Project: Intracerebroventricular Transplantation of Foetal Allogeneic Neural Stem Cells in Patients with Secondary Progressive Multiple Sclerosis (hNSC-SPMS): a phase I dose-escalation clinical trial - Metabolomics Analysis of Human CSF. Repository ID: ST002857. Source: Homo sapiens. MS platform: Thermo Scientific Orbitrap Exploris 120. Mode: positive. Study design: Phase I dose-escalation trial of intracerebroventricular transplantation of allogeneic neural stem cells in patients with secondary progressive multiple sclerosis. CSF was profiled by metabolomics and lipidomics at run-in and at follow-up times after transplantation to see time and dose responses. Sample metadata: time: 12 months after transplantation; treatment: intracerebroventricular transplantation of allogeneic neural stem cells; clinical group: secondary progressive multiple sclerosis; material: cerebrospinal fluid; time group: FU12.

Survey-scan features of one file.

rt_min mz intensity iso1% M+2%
0.68 175.0576 4.7e6 - -
0.68 175.1188 4.1e6 - -
0.68 219.0264 4.1e6 - -
0.68 492.8457 2.9e6 - -
0.68 188.1392 1.7e6 - -
0.68 782.4427 1.5e6 - -
0.68 550.6081 1.5e6 - -
0.68 780.4456 1.5e6 - -
0.68 670.7159 1.4e6 - -
0.68 248.9989 1.3e6 - -
0.68 784.4395 1.3e6 - -
0.68 120.0656 1.1e6 - -
0.68 668.7187 1.1e6 - -
0.68 140.0682 1.1e6 - -
0.68 151.0477 9.9e5 - -
0.68 498.8368 9.5e5 - -
0.69 162.1124 3.4e7 8 -
0.69 104.1071 1.4e7 - -
0.69 494.8427 4.4e6 6 68
0.69 318.9698 4.3e6 7 68
0.69 164.1280 3.9e6 - -
0.69 188.1029 3.9e6 - -
0.69 376.9284 3.7e6 7 98
0.69 610.7602 1.2e6 - -
0.69 552.8015 1.1e6 - -
0.69 380.9224 1.0e6 - -
0.69 612.7570 1.0e6 - -
0.69 114.0663 4.9e7 4 1
0.70 132.0768 2.4e7 4 -
0.70 74.0601 1.5e7 1 -
0.70 136.0482 5.0e6 4 -
0.70 181.0083 3.5e6 - -
0.70 154.0587 1.9e6 - -
0.70 249.1070 1.4e6 - -
0.70 238.9669 1.0e6 - -
0.70 121.0721 4.7e6 - -
0.70 187.0576 1.4e6 - -
0.70 198.0873 1.2e6 - -
0.71 247.0424 5.5e6 7 -
0.71 160.1332 3.0e6 - -
0.71 177.0393 2.3e6 - -
0.71 144.1019 2.0e6 - -
0.71 451.0071 1.7e6 - -
0.71 435.0121 1.6e6 - -
0.71 173.0420 1.2e6 - -
0.71 215.0161 2.9e7 7 -
0.71 204.1229 2.5e7 10 -
0.71 236.9981 1.5e7 7 -
0.71 132.1019 1.1e7 6 -
0.71 118.0864 8.7e6 5 3
0.71 229.1546 5.3e6 12 -
0.71 241.1546 4.7e6 11 -
0.71 169.0356 4.6e6 5 -
0.71 261.0580 4.5e6 11 -
0.71 130.0500 3.6e6 - -
0.71 221.0032 3.4e6 6 -
0.71 173.0784 3.1e6 6 -
0.71 262.1284 2.8e6 12 -
0.71 203.1390 2.5e6 9 -
0.71 182.0811 2.4e6 9 -
0.71 258.9800 2.3e6 - -
0.71 86.0965 1.4e6 - -
0.71 159.0277 1.3e6 - -
0.71 327.0798 1.2e6 - -
0.71 439.0434 1.2e6 16 -
0.71 218.1386 1.2e6 - -
0.71 150.0583 1.0e6 - -
0.71 166.0862 2.2e6 10 -
0.72 217.1046 7.0e6 9 1
0.72 195.1227 1.1e6 7 -
0.75 261.1308 1.4e6 12 -
0.79 177.1022 1.7e6 11 -
0.87 172.9770 1.9e6 4 -
0.89 173.0420 1.0e6 5 -
0.90 169.0356 2.6e6 6 -
0.91 137.0459 1.4e6 - -
0.91 150.0584 1.4e6 3 -
0.91 215.0161 3.0e7 7 1
0.91 437.9729 1.9e6 - -
0.91 210.0609 1.7e6 - -
0.91 335.9775 1.2e6 8 -
0.91 287.9801 9.8e5 8 51
0.91 129.0184 9.7e5 - -
0.92 371.1013 2.1e6 22 -
0.92 331.2844 1.7e6 20 -
0.92 242.9825 1.5e6 6 -
0.92 153.0407 1.3e6 12 -
0.92 177.1021 3.9e7 11 1
0.92 182.0811 3.9e6 9 -
0.92 130.0500 2.6e6 5 -
0.96 172.9770 2.1e6 - -
1.00 132.1020 7.5e6 7 -
1.00 86.0966 1.0e6 - -
1.07 463.1308 9.5e5 31 21
1.08 173.0784 1.0e6 - -
1.13 232.9801 1.3e6 4 3
1.23 99.5124 1.9e6 - -
1.42 90.5260 9.5e5 - -
1.48 166.0862 3.7e6 10 -
1.55 158.9613 5.6e6 3 1
1.55 186.9562 1.7e6 - -
1.55 176.9719 1.1e6 2 -
1.55 171.9930 9.7e5 4 -
1.58 100.0759 1.1e6 5 -
1.73 217.1046 3.5e6 9 -
1.73 195.1227 1.2e6 10 -
1.74 384.1151 2.9e6 14 -
1.78 261.1309 2.2e7 11 -
1.78 239.1489 1.4e7 11 -
1.78 185.1284 3.6e6 11 -
1.78 207.1104 3.6e6 11 -
1.78 256.1755 2.5e6 11 -
1.78 284.2068 1.1e6 - -
1.78 170.1177 1.2e7 10 -
1.78 192.0995 2.1e6 7 -
1.79 172.1330 1.3e8 10 -
1.79 205.0972 1.1e7 12 -
1.79 188.0706 8.5e6 11 -
1.79 154.1227 8.1e6 10 -
1.79 194.1151 1.2e6 - -
1.79 181.0720 1.1e7 8 -
1.79 305.1571 9.5e6 13 -
1.79 300.2017 6.1e6 12 -
1.79 283.1752 5.6e6 13 -
1.79 195.1128 1.2e6 10 -
1.79 74.0964 9.1e5 - -
1.79 95.0606 3.9e6 3 -
1.80 344.2279 4.0e6 - -
1.80 349.1834 3.3e6 - -
1.80 327.2014 1.8e6 - -
1.81 158.1176 5.5e6 9 -
1.81 180.0995 4.1e6 - -
1.81 231.1203 2.8e6 - -
1.81 388.2542 1.8e6 - -
1.81 334.2225 1.6e6 - -
1.81 393.2096 1.5e6 - -
1.81 209.1383 1.3e6 - -
1.81 130.1592 1.1e6 9 -
1.81 245.0996 1.1e6 - -
1.81 432.2804 1.0e6 - -
1.82 275.1466 1.1e6 - -
1.83 241.2036 1.5e6 32 -
1.83 289.1258 9.9e5 - -
1.83 114.0915 9.8e5 - -
1.84 195.0877 3.1e6 - -
1.84 229.1047 2.2e6 - -
1.84 197.1285 1.5e6 - -
1.84 180.0996 3.2e6 9 -
1.84 215.1254 2.0e6 - -
1.84 158.1176 1.4e6 - -
1.84 202.0475 3.9e6 9 -
1.84 163.0390 2.1e6 - -
1.84 245.1360 1.8e6 - -
1.84 223.1540 1.1e6 - -
1.84 170.1176 9.6e5 - -
1.85 156.1020 2.5e6 - -
1.85 111.0204 2.1e6 - -
1.85 180.1018 1.2e6 - -
1.85 210.1101 1.0e6 - -
1.85 273.1309 3.6e6 - -
1.85 289.1622 1.1e6 - -
1.87 312.2018 1.3e6 - -
1.87 211.1441 4.0e6 13 -
1.88 171.0992 3.1e6 7 -
1.89 403.2327 3.9e6 22 -
1.89 194.1151 4.0e7 10 -
1.89 172.1332 2.8e7 10 -
1.89 155.1067 2.6e6 8 -
1.89 173.1172 2.0e6 9 -
1.89 239.0890 1.3e6 10 -
1.89 109.1014 1.3e6 - -
1.89 113.9639 1.0e6 - -
1.90 98.5122 4.4e6 - -
1.90 273.1673 4.5e6 12 -
1.90 251.1853 1.2e6 12 -
1.91 283.1152 1.4e6 13 -
1.91 208.1308 9.9e5 - -
1.92 274.1050 2.0e6 - -
1.92 252.1231 1.5e6 - -
1.94 182.9851 2.2e6 5 11
1.94 167.0554 7.2e6 4 8
1.94 149.0449 5.6e6 4 7
1.94 190.0714 3.8e6 6 6
1.94 186.1488 1.6e6 9 -
1.95 89.5069 2.7e6 - -
1.95 208.1308 2.6e6 11 -
1.95 331.2092 1.9e6 15 -
1.95 154.9902 1.1e6 - -
1.96 110.0202 6.2e6 - -
1.96 163.1329 1.4e6 8 -
1.96 185.1148 8.1e6 9 -
1.96 257.1360 2.0e6 10 -
1.96 220.1308 1.7e6 - -
1.96 425.2148 1.4e6 - -
1.96 239.0890 1.2e6 - -
1.96 212.1645 9.2e5 - -
1.97 229.1410 2.4e6 10 -
1.98 114.0735 1.4e7 6 3
1.98 520.3401 1.6e6 32 5
1.98 264.1571 1.2e6 12 -
1.98 233.0784 1.2e7 12 -
1.98 144.9822 5.7e6 - -
1.98 274.2741 3.2e6 18 -
1.98 146.9804 3.0e6 - -
1.98 149.0597 1.3e6 - -
1.99 216.1958 1.9e6 12 -
1.99 238.1777 9.8e5 - -
2.00 222.1464 8.7e6 12 -
2.00 200.1645 5.1e6 12 -
2.01 226.1802 4.6e6 13 -
2.01 244.1908 3.9e6 13 -
2.01 266.1727 2.5e6 - -
2.01 427.2667 4.1e6 22 4
2.01 387.2743 9.6e5 21 -
2.02 234.1465 1.1e6 - -
2.02 178.0993 3.4e6 8 31
2.02 315.1779 2.4e6 14 -
2.04 213.1097 5.6e6 9 -
2.05 230.2115 1.2e6 - -
2.06 776.2329 5.1e6 72 55
2.06 236.1621 5.1e6 13 -
2.06 214.1801 4.2e6 12 -
2.06 227.1642 1.1e6 - -
2.06 295.2268 1.9e6 19 -
2.06 144.1384 1.9e6 - -
2.07 353.2299 4.9e6 18 -
2.07 331.2480 4.2e6 20 -
2.07 313.2374 9.0e5 17 -
2.07 299.1102 8.7e6 13 -
2.07 427.2667 4.4e6 24 3
2.07 405.2847 1.1e6 20 -
2.07 339.0543 1.1e6 - -
2.07 277.1282 1.0e6 - -
2.08 781.1882 6.0e6 - -
2.08 783.1865 3.3e6 43 19
2.10 261.1097 1.5e7 13 -
2.10 782.1888 4.2e6 - -
2.10 163.0754 1.1e6 10 -
2.11 374.3265 1.8e6 22 2
2.11 250.1778 2.0e7 14 1
2.11 228.1958 2.6e7 14 -
2.11 211.1693 9.5e5 11 -
2.12 213.1461 4.9e6 12 -
2.12 223.0636 7.5e7 3 11
2.12 226.9514 1.2e7 3 1
2.12 90.9768 1.1e7 - -
2.12 224.0633 9.1e6 8 8
2.12 158.9641 4.4e6 - -
2.12 182.9851 4.3e6 5 8
2.12 262.1778 2.4e6 14 -
2.12 248.0589 1.7e6 7 9
2.12 362.9264 1.7e6 6 -
2.12 141.9586 1.6e6 - -
2.12 445.1202 1.4e6 27 19
2.12 216.9228 1.4e6 - -
2.12 135.0030 1.3e6 - -
2.12 294.9390 1.2e6 - -
2.12 430.9138 1.2e6 7 -
2.12 80.9479 1.1e6 - -
2.12 240.1958 9.8e5 16 -
2.13 264.0902 1.4e6 - -
2.14 353.2299 6.3e6 18 -
2.14 227.1253 5.8e6 11 -
2.14 331.2480 3.3e6 19 -
2.14 295.2268 1.2e6 16 -
2.14 776.2328 2.9e6 70 52
2.14 279.0934 1.4e6 19 -
2.14 334.2353 9.6e5 20 -
2.15 437.1936 4.0e6 24 -
2.15 415.2116 1.2e6 23 -
2.15 192.1383 4.4e6 13 -
2.15 299.1040 9.2e5 - -
2.16 929.2259 1.3e6 - -
2.16 225.1485 1.5e6 14 -
2.17 299.1829 1.2e6 14 -
2.17 329.0052 1.1e6 - -
2.17 327.0082 1.1e6 - -
2.17 930.2266 9.9e5 - -
2.17 111.1170 9.4e5 - -
2.17 110.0202 4.4e6 - -
2.17 98.5122 2.1e6 - -
2.17 89.5069 1.5e6 - -
2.18 158.1540 4.1e6 9 -
2.18 254.2115 1.1e6 - -
2.18 276.1934 1.0e6 13 -
2.19 255.5823 1.1e6 22 -
2.19 505.1813 1.1e6 27 -
2.19 415.2115 1.1e8 27 4
2.19 437.1934 1.0e8 27 4
2.19 432.2382 4.8e7 26 4
2.19 851.3980 3.0e7 53 15
2.19 846.4427 1.1e7 53 14
2.19 531.2745 9.3e6 36 -
2.19 460.2696 4.4e6 29 5
2.19 458.2539 3.4e6 28 -
2.19 355.0700 3.3e6 - -
2.19 281.1384 2.7e6 14 -
2.19 397.2011 1.8e6 20 -
2.19 453.1676 1.3e6 29 6
2.19 119.0845 1.3e6 - -
2.19 295.1177 1.1e6 18 -
2.19 442.1711 1.1e6 54 -
2.19 299.1490 9.5e5 18 -
2.20 271.1880 2.5e6 13 -
2.20 413.0732 2.2e6 22 15
2.21 172.1696 6.2e6 10 -
2.21 116.0528 1.1e6 - -
2.21 925.2712 1.1e6 80 47
2.21 373.0806 1.1e6 - -
2.23 924.2705 1.3e6 - -
2.24 929.2260 1.7e6 87 71
2.27 223.0637 5.4e6 6 11
2.27 297.0825 5.0e6 2 15
2.27 90.9768 2.7e6 - -
2.27 182.9851 2.5e6 5 10
2.27 337.0751 1.5e6 - -
2.27 329.2299 1.3e6 15 -
2.27 288.2534 1.3e6 19 -
2.28 209.1536 2.3e6 14 -
2.28 402.3579 2.6e6 28 3
2.29 158.9641 1.4e6 - -
2.29 563.0902 1.7e6 43 27
2.30 487.0920 9.8e6 42 23
2.30 447.0995 3.4e6 35 20
2.30 465.1100 1.6e6 29 21
2.30 429.0888 1.4e6 32 19
2.31 482.1367 1.9e6 34 19
2.31 113.0711 1.1e6 - -
2.32 291.1955 1.1e6 19 -
2.34 487.0921 3.9e6 38 22
2.34 447.0995 1.9e6 33 21
2.34 633.1506 1.3e6 50 33
2.35 419.1830 3.6e6 28 -
2.35 414.2276 2.0e6 26 -
2.35 688.1620 1.3e6 57 41
2.36 693.1174 1.5e6 58 41
2.37 299.2193 3.4e6 16 -
2.38 267.1720 1.1e6 12 -
2.38 255.1931 1.1e6 16 -
2.38 289.1540 9.8e5 12 -
2.38 241.1774 9.7e5 - -
2.39 318.2404 2.7e6 20 1
2.39 200.2009 2.5e6 13 -
2.39 397.2926 2.4e6 25 3
2.40 411.0937 3.7e7 36 18
2.40 226.9515 6.6e6 3 1
2.40 371.1013 5.6e6 24 16
2.40 389.1120 5.5e6 23 17
2.40 297.0825 3.0e6 5 13
2.40 479.0814 2.5e6 26 16
2.40 223.0636 1.2e6 7 -
2.40 362.9265 1.1e6 7 2
2.41 395.2768 1.3e7 23 3
2.41 355.2844 1.3e6 19 -
2.42 383.2042 1.0e6 19 -
2.42 421.2327 1.7e6 18 -
2.42 399.2507 1.1e6 18 -
2.43 563.0905 1.5e6 40 28
2.43 561.1109 9.5e6 50 28
2.43 539.1290 2.2e6 43 25
2.43 521.1183 1.4e6 33 23
2.43 637.1091 1.3e6 50 29
2.44 144.9822 3.3e6 5 -
2.45 556.1554 1.1e6 41 29
2.46 728.2294 1.9e6 53 36
2.47 702.2142 1.0e8 67 49
2.47 445.1202 7.0e6 31 21
2.47 371.1013 3.9e6 20 19
2.47 429.0888 2.2e6 29 21
2.47 355.0700 1.7e6 28 -
2.47 463.1308 9.2e5 39 21
2.47 667.1770 2.2e7 57 38
2.47 223.0637 5.6e6 5 9
2.47 81.0448 4.9e6 - -
2.47 113.0711 3.4e6 - -
2.47 297.0825 2.4e6 - -
2.47 651.1456 1.8e6 60 41
2.47 313.2350 1.4e6 19 -
2.47 519.1390 9.3e5 36 -
2.48 707.1691 2.6e8 66 52
2.48 729.1513 2.7e6 55 39
2.48 730.2455 2.6e6 69 43
2.48 685.1873 1.5e6 60 46
2.48 775.1566 2.1e6 59 46
2.52 320.2561 3.4e6 18 2
2.53 90.9768 2.8e6 1 -
2.54 144.9822 5.4e6 4 47
2.58 553.1004 6.6e6 38 21
2.58 507.0947 2.9e6 30 29
2.59 485.1126 5.3e8 44 30
2.59 463.1309 7.6e7 38 21
2.59 480.1577 3.1e7 37 21
2.59 223.0636 1.7e7 5 9
2.59 489.1068 8.3e6 26 4
2.59 167.0554 8.1e6 6 5
2.59 149.0449 4.0e6 6 7
2.59 298.0818 3.0e6 7 9
2.59 190.0714 2.9e6 6 5
2.59 224.0634 2.4e6 9 -
2.59 470.0900 1.4e6 25 18
